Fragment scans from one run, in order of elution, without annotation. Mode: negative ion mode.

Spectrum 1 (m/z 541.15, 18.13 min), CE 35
m/z 505.23 I 999

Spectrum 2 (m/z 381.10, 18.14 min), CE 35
m/z 343.15 I 999
m/z 344.16 I 211
m/z 345.17 I 100

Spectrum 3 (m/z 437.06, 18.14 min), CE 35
m/z 177.02 I 130
m/z 257.04 I 242
m/z 301.20 I 141
m/z 303.03 I 204
m/z 311.10 I 107
m/z 323.10 I 89
m/z 325.25 I 102
m/z 340.48 I 93
m/z 347.18 I 119
m/z 349.09 I 88
m/z 369.20 I 253
m/z 399.24 I 101
m/z 401.05 I 999
m/z 405.32 I 98

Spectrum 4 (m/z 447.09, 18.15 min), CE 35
m/z 379.13 I 25
m/z 401.09 I 999

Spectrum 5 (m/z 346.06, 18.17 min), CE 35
m/z 120.79 I 21
m/z 138.79 I 47
m/z 150.99 I 97
m/z 178.87 I 40
m/z 192.93 I 74
m/z 210.93 I 999
m/z 214.79 I 30
m/z 242.10 I 82
m/z 328.16 I 36

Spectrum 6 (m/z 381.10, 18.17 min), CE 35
m/z 343.15 I 999
m/z 344.21 I 42
m/z 345.14 I 97

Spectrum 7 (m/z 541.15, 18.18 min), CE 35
m/z 505.19 I 999

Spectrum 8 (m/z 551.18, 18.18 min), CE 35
m/z 206.98 I 21
m/z 461.25 I 23
m/z 505.27 I 999
m/z 514.94 I 29

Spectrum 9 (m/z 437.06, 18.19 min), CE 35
m/z 257.00 I 506
m/z 300.99 I 292
m/z 302.10 I 143
m/z 308.80 I 309
m/z 338.79 I 171
m/z 346.26 I 147
m/z 352.99 I 169
m/z 356.38 I 169
m/z 363.07 I 148
m/z 376.94 I 263
m/z 390.80 I 272
m/z 398.91 I 181
m/z 401.10 I 999
m/z 419.31 I 140

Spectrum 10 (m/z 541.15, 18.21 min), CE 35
m/z 505.24 I 999

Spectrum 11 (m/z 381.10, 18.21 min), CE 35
m/z 343.13 I 999
m/z 344.15 I 198
m/z 345.27 I 109

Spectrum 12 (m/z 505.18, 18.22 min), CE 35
m/z 160.99 I 552
m/z 179.02 I 422
m/z 181.09 I 57
m/z 220.97 I 433
m/z 262.90 I 154
m/z 280.92 I 230
m/z 323.17 I 91
m/z 325.23 I 670
m/z 341.04 I 58
m/z 343.16 I 118
m/z 379.12 I 46
m/z 437.17 I 69
m/z 459.03 I 999
m/z 487.36 I 47

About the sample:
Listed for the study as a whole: food metagenome, blank sample
Acquired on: LTQ-FT (Thermo Fisher Scientific)
Run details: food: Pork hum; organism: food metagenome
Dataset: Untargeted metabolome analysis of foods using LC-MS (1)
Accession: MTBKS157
